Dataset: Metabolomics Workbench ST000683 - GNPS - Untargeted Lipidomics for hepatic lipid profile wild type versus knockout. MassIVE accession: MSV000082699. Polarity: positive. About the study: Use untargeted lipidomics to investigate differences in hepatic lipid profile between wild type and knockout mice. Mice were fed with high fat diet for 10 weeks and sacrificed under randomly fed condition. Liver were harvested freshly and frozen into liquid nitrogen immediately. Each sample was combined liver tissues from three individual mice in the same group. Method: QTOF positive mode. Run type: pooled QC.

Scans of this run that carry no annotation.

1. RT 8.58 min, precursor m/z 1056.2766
1056.2753;100
503.1068;2
445.1183;11
429.0920;7
371.1016;16
355.0704;15
341.0188;5
297.0767;1
281.0510;3
266.9961;2

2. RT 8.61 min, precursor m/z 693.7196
693.7211;100
676.5916;24
675.6415;17
658.5835;98
579.5384;76
415.2727;52
414.2685;58
413.2646;29
301.1360;18
88.1127;27

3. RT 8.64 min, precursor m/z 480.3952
480.3985;100
462.2654;8
439.3140;12
167.9963;17
89.1161;34
88.1119;68

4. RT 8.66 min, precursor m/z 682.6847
682.6795;58
665.4588;100
609.3958;20
553.3356;13
552.3279;5
497.2767;10
496.2703;7
59.0628;5

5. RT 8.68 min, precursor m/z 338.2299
321.3139;8
279.0896;8
256.2737;6
246.1832;10
237.1223;9
177.1637;6
149.0183;14
60.0831;31
60.0658;22
59.0627;100

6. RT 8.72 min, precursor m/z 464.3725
464.3694;100
447.3520;3
447.1149;15
434.8300;6
434.3297;4
429.0818;5
391.2824;3
343.0055;7
88.1145;3
74.0976;61

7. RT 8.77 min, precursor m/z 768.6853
768.6783;100
627.5500;3
627.5143;3
585.5441;3
579.5366;11
495.4065;9
467.3739;8
308.2966;2
184.0745;7
88.1127;9

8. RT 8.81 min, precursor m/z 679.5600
679.5579;53
663.4637;11
663.4341;9
661.6461;12
623.3587;17
567.3058;10
511.2383;33
369.3522;100
311.2271;21
293.2120;27

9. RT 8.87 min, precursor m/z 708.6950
708.6934;100
575.5026;7
547.4705;7
519.4390;8
491.4062;11
463.3781;7
435.3465;6
411.3459;21
409.3304;7
59.0631;11

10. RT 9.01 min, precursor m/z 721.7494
721.7527;100
686.6181;6
634.6466;14
580.5358;10
451.2213;3
397.2735;49
370.3549;13
369.3492;11
88.1125;29
59.0629;13

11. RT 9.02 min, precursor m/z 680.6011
680.5951;7
663.4538;100
645.5588;10
607.3912;31
551.3259;21
495.2651;19
439.2029;4
369.3506;23

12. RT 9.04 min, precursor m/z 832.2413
832.2382;100
815.6813;3
773.5064;3
649.5152;3
503.1062;3
429.0894;4
355.0687;21
281.0510;7
221.0837;4
184.0728;5

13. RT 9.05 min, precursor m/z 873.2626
873.2664;100
870.9232;4
856.7248;22
855.7445;6
786.5964;42
617.5172;3
561.4797;4
185.0740;3
184.0727;34
59.0620;5

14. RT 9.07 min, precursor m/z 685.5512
496.4417;19
495.4378;6
468.4128;100
467.4082;44
440.3802;57
439.3777;32
412.3497;12
411.3465;8
317.2081;7

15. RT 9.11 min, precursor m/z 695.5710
695.5728;100
580.5336;49
369.3513;33
327.2358;3

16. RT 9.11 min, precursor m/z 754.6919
754.6847;100
737.6409;2
736.7059;4
713.3889;1
695.4311;1
570.9377;1
551.5155;13
523.4709;18
495.4492;6
88.1124;19

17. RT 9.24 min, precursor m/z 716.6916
716.6893;100
699.5901;6
59.0631;27

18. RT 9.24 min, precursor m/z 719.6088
719.6044;100
702.5953;3
684.6121;6
642.6147;5
641.6363;5
641.6097;3
519.4336;3
441.2909;4
439.3693;4
59.0627;6

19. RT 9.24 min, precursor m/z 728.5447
728.5535;100
711.6254;7
711.5665;46
687.5810;5
663.4128;17
450.3727;12
392.2888;6
369.3642;14
369.3470;32
343.2276;23

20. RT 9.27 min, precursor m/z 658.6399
658.6419;19
640.6303;100
360.3514;14

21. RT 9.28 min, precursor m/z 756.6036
756.6070;100
696.5854;28
636.5402;1
397.2990;1
337.2405;17
184.0719;2

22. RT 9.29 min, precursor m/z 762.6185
745.6345;22
680.6210;33
601.5187;57
573.4872;32
545.4550;36
517.4245;25
491.4093;34
467.4086;24
465.3938;100
463.3783;58

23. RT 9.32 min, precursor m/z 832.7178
832.7117;100
815.6737;5
603.5339;3
601.5184;26
575.5042;10
573.4868;8
547.4713;4
521.4560;15
184.0725;3
88.1130;5

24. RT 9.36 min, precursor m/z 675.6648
675.6661;13
640.6281;100
360.3519;15

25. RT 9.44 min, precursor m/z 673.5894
673.5895;100
510.4500;5
397.3050;3
369.3513;68
367.3367;9
365.3222;3
305.2482;6
287.2741;5
243.2065;3

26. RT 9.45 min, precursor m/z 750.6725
750.6676;100
575.5055;3
549.4863;13
493.4327;3
491.4093;2
479.4073;3
477.3946;7
453.3962;6
451.3761;5
88.1135;20

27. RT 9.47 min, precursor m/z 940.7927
940.7828;100
923.7695;6
905.7560;68
625.5231;5
623.4988;11
621.4877;4
605.5485;3
603.5339;30
577.5218;10
285.2198;4

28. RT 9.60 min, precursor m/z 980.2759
980.2782;100
963.2545;2
503.1074;12
429.0892;14
415.0368;3
355.0702;9
341.0175;4
295.1025;2
281.0510;9
221.0845;4

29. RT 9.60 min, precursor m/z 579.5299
579.5333;12
301.1407;100

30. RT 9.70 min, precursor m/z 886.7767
869.7246;23
601.5178;7
575.5037;100

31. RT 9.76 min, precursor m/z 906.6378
906.6399;100
889.7349;8
848.6796;45
847.6916;5
847.6334;8
821.6573;26
619.5181;4
609.4902;5
607.5354;6
184.0719;5

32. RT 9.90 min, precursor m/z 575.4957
575.4994;100
313.2614;1
280.1613;20
279.1588;24
206.0897;5
205.0849;7
150.0258;4
149.0232;13

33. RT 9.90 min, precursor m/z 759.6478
759.6396;100
185.0751;3
184.0730;26

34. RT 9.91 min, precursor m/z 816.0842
799.6692;26
758.5732;29
599.4951;16
577.5153;100
549.4852;24
543.4512;14
521.4557;14
519.4418;23
495.4388;17
184.0727;61

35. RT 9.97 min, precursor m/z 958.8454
900.7089;23
899.6676;5
876.7098;100
875.7087;4
873.6901;5
663.4561;5
88.1134;4

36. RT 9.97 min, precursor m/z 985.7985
985.8083;100
941.7047;1
927.7327;6
925.6996;20
903.7494;1
900.7104;15
875.7078;1
88.1133;2
59.0635;2

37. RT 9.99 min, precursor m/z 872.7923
855.7342;100
601.5109;62
600.5079;49
599.4979;56
598.4919;37
577.5104;50
576.5073;48
575.4953;98
574.4918;87
573.4852;44

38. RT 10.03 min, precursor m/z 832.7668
815.7105;23
587.5016;35
575.5016;27
573.4868;64
561.4880;55
559.4716;40
547.4706;34
537.4865;28
535.4711;100
533.4562;29

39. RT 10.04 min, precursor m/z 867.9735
799.6658;37
612.8945;44
599.4961;36
595.4698;66
580.5327;48
579.5255;46
564.8014;63
563.7922;65
549.4785;38
523.4807;100

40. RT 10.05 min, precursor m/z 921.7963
904.7471;46
648.5068;34
647.5012;14
624.5073;31
623.5023;16
602.5212;16
600.5058;20
599.5034;12
576.5058;100
575.5025;68

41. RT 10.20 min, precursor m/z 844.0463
827.7146;100
599.4933;98
577.5134;89
573.4842;23
571.4805;72
571.4470;47
547.4617;34
545.4653;52
523.4664;41
233.1839;23

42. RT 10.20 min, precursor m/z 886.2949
886.2946;100
869.7404;7
868.8401;24
867.8292;10
613.8901;27
582.8428;6
581.8317;52
565.5112;11
564.5026;13
563.5032;7

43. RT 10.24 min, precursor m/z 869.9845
853.7239;91
599.5112;38
599.4896;49
597.4839;95
575.5039;84
573.4865;100
571.4714;44
551.5049;42
549.4752;43
523.4830;44

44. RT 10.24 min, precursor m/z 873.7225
856.7455;100
602.5206;37
600.5053;99
599.5017;67
578.5210;70
577.5179;49
576.5044;99
575.5011;72
574.4902;64
573.4871;42

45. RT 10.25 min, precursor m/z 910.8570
893.7585;48
892.8480;96
637.5157;19
625.5187;17
623.5001;21
613.5154;19
612.6075;16
611.5068;28
589.5184;100
577.5177;21

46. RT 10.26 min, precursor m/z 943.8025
926.7778;4
632.5706;7
601.5117;4
89.1163;9
89.0717;7
88.1135;100

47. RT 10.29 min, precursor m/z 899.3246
882.7626;100
626.5229;40
604.5376;58
603.5349;40
602.5215;92
601.5184;79
600.5066;89
599.5034;73
578.5222;31
576.5071;28

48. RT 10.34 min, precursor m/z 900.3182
883.7664;49
627.5257;34
626.5225;30
603.5307;34
602.5230;19
601.5153;68
600.5062;36
579.5264;74
578.5225;100
577.5178;46

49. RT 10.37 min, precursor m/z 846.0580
601.5236;32
601.4931;12
600.5169;11
577.5163;19
575.5000;79
573.4884;100
563.5012;14
551.5029;33
549.4847;99
547.4792;56

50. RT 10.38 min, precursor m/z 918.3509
918.3527;80
614.8999;30
613.8923;100
612.8873;27

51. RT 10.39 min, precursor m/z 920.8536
920.8506;68
616.9037;52
615.8993;100
614.8970;71
613.8918;26
88.1125;7

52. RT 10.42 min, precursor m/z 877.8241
860.7686;31
604.5283;83
603.5249;89
602.5214;46
580.5273;62
579.5240;77
578.5159;100
577.5099;92
576.5052;50
575.4998;13

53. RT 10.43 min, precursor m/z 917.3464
917.3440;100
614.8956;13
613.8908;75
612.8840;98
611.8795;19

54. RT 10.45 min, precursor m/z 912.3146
912.3148;100
894.8642;64
625.5171;11
613.5142;10
611.8773;12
610.8701;17
609.8655;22
608.8602;25
607.8558;19
591.5347;34

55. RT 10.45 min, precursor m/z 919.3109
615.8976;8
614.8956;100
613.8920;62
612.8873;5

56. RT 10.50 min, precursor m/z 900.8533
883.7729;53
865.7646;9
627.5343;38
605.5486;26
603.5325;82
601.5170;100
599.5029;44
577.5184;45
551.5036;10
339.2895;9

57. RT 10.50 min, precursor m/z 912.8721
895.7757;21
894.8579;100
632.6324;37
625.5186;27
613.5131;23
611.8757;24
610.8701;33
609.8679;41
608.8557;40
591.5324;91

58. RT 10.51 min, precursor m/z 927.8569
910.7916;100
654.5524;69
653.5480;29
630.5516;29
628.5364;84
627.5327;43
604.5366;46
603.5331;26
578.5207;66
577.5173;42

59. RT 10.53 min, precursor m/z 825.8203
580.5379;17
579.5364;7
552.5060;100
551.5027;66
524.4763;19
523.4725;10

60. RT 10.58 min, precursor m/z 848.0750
831.7433;7
603.5267;12
602.5054;8
577.5159;13
575.5016;100
551.5046;58
550.4899;9
549.4900;67
548.4827;7
523.4568;8

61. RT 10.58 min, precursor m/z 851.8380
606.5541;6
580.5367;5
578.5213;100
577.5183;64
552.5059;71
551.5029;46
550.4911;11
549.4869;6

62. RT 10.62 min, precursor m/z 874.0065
603.5345;22
602.5237;16
601.5168;86
600.5045;42
578.5292;13
577.5156;55
576.5085;66
575.5013;100
574.4888;17
573.4864;13

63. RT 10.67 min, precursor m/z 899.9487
882.7591;60
627.5314;16
626.5223;18
603.5502;23
603.5230;22
602.5203;100
601.5204;82
600.5028;60
599.4986;43
578.5212;31

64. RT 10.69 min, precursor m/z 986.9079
986.9021;100
983.7093;1
605.5420;1
604.5317;1
603.5405;1
603.5154;1
577.5243;1
369.3387;1
102.1288;14
88.1121;3

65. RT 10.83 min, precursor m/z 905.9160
888.8112;10
632.5704;17
631.5671;7
608.5688;29
607.5677;16
606.5522;100
605.5493;69
604.5378;87
603.5345;59
578.5228;9

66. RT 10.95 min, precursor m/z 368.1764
351.2623;4
323.3181;5
307.9639;5
259.2385;5
257.2227;7
233.2177;6
207.2094;4
90.1194;6
89.1162;51
88.1134;100

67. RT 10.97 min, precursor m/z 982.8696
982.8803;100
965.8567;11
687.6273;9
685.6102;11
683.5968;3
681.5840;2
661.6124;4
659.5988;2
625.5225;2
597.4863;7

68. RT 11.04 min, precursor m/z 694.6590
579.5330;100
397.3802;7
369.3510;21

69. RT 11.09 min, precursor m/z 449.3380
449.3384;100
59.0623;53

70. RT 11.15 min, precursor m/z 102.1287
102.1277;100
74.0978;9
72.0828;2
60.0835;36
60.0469;43
58.0680;11
57.0715;2

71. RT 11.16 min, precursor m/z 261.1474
242.9888;45
201.1251;33
201.0672;51
201.0123;60
160.0366;64
159.0332;32
158.9880;87
141.0036;30
99.9766;45
98.9770;100

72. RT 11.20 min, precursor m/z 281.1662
281.1646;23
207.0914;18
206.0888;8
151.0280;100
150.0263;87
149.0224;61
121.0276;4

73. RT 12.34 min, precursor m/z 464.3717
464.3725;100
447.1215;7
431.0843;3
343.0139;3
301.1409;3
88.1130;3
74.0976;57

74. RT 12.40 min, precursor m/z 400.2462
400.2471;100
383.3502;10
383.1916;7
341.0838;8
339.9743;7
339.9358;9
318.1140;9
311.2946;14
219.0856;11
88.1125;98

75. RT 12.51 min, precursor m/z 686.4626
686.4708;10
391.2848;100
279.1543;37
261.1520;10
205.0834;13
167.0372;8
149.0229;42
